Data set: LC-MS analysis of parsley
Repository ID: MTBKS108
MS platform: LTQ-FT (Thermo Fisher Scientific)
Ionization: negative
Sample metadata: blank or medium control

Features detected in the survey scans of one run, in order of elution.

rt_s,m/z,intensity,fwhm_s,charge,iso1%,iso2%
4690,520.0901,1.1e3,147,-,-,-
4690,502.5138,7.4e2,22,-,-,-
4696,552.7243,2.5e3,31,-,-,-
4696,368.4886,1.4e3,47,-,-,-
4696,375.2932,1.3e3,125,-,-,-
4696,921.1972,1.1e3,20,-,-,-
4696,527.0761,8.7e2,131,-,-,-
4696,425.1766,8.3e2,19,-,-,-
4696,551.1449,8.2e2,67,-,-,-
4696,747.8713,7.1e2,14,-,-,-
4699,482.4274,1.4e3,61,-,-,-
4699,393.2676,1.0e3,131,-,-,-
4699,456.2630,9.9e2,39,-,-,-
4699,516.7283,8.0e2,22,-,-,-
4701,518.0921,1.2e3,22,-,-,-
4701,438.2526,1.1e3,128,-,-,-
4701,345.2278,7.0e2,33,-,-,-
4707,520.1034,7.9e2,153,-,-,-
4710,552.7159,2.2e3,22,-,-,-
4710,368.4804,1.2e3,14,-,-,-
4710,345.4512,1.0e3,22,-,-,-
4713,424.2824,1.2e3,17,-,-,-
4713,474.9834,7.0e2,42,-,-,-
4715,502.4838,1.4e3,22,-,-,-
4715,419.2470,1.0e3,58,-,-,-
4715,325.1378,1.0e3,36,-,-,-
4715,394.8117,1.0e3,56,-,-,-
4715,425.1799,7.4e2,33,-,-,-
4718,564.2801,7.8e2,89,-,-,-
4721,789.6092,1.9e3,25,-,-,-
4721,554.1348,7.8e2,31,-,-,-
4724,359.2621,1.5e3,45,-,-,-
4724,330.9796,1.4e3,78,-,-,-
4726,491.1335,9.6e2,50,-,-,-
4729,439.2731,1.5e3,226,-,-,-
4729,921.2149,1.3e3,42,-,-,-
4729,368.4942,1.1e3,25,-,-,-
4729,517.9685,6.9e2,20,-,-,-
4732,739.5094,9.5e2,28,-,-,-
4738,1381.7997,1.9e3,42,-,-,-
4738,1105.4499,1.9e3,25,-,-,-
4740,454.2740,7.9e2,33,-,-,-
4743,406.2710,1.4e3,100,-,-,-
4743,420.2423,1.0e3,47,-,-,-
4743,394.8183,7.6e2,25,-,-,-
4743,397.2358,7.2e2,95,-,-,-
4746,614.1744,2.6e3,19,-,-,-
4746,690.9342,2.3e3,28,-,-,-
4746,552.7516,1.9e3,19,-,-,-
4746,518.0931,1.5e3,42,-,-,-
4746,345.4739,1.1e3,11,-,-,-
4746,506.1063,1.0e3,42,-,-,-
4746,325.1518,8.4e2,36,-,-,-
4746,516.7309,7.7e2,11,-,-,-
4749,1105.4677,1.9e3,67,-,-,-
4749,502.5022,1.1e3,28,-,-,-
4749,1118.8842,1.1e3,198,-,-,-
4749,339.2358,1.0e3,45,-,-,-
4749,368.5032,9.0e2,42,-,-,-
4749,963.5451,8.5e2,186,-,-,-
4749,844.0941,7.5e2,22,-,-,-
4749,517.4725,7.4e2,106,-,-,-
4749,425.2127,6.9e2,156,-,-,-
4752,520.2154,1.8e3,69,-,-,-
4752,452.2319,7.4e2,134,-,-,-
4752,331.2490,6.9e2,81,-,-,-
4757,502.4862,1.8e3,19,-,-,-
4757,425.1835,1.3e3,92,-,-,-
4757,325.1409,1.2e3,89,-,-,-
4757,345.4604,1.0e3,22,-,-,-
4757,331.2309,8.8e2,78,-,-,-
4757,252.0746,8.4e2,47,-,-,-
4763,552.7347,2.6e3,36,-,-,-
4763,229.1806,7.5e2,47,-,-,-
4765,921.2298,1.2e3,64,-,-,-
4765,622.9579,8.6e2,19,-,-,-
4765,391.2342,7.2e2,14,-,-,-
4768,518.0932,1.4e3,53,-,-,-
4768,443.2233,1.4e3,84,-,-,-
4768,325.1461,9.6e2,33,-,-,-
4768,520.0895,9.4e2,61,-,-,-
4768,373.2411,8.5e2,50,-,-,-
4768,450.2256,8.2e2,255,-,-,-
4768,520.9691,7.7e2,103,-,-,-
4771,1105.4447,2.0e3,39,-,-,-
4771,1381.7879,2.0e3,47,-,-,-
4771,921.2123,1.3e3,36,-,-,-
4771,345.4632,1.3e3,58,-,-,-
4771,368.4945,1.3e3,61,-,-,-
4771,519.9645,8.1e2,25,-,-,-
4771,449.3822,7.5e2,95,-,-,-
4771,521.0943,7.3e2,70,-,-,-
4774,789.6557,1.8e3,17,-,-,-
4774,502.5129,1.6e3,28,-,-,-
4774,425.1984,8.4e2,56,-,-,-
4779,285.0321,1.3e3,19,-,-,-
4779,345.4650,8.8e2,25,-,-,-
4779,229.1810,8.4e2,44,-,-,-
4782,359.2623,1.9e3,28,-,-,-
4782,789.6240,1.8e3,53,-,-,-
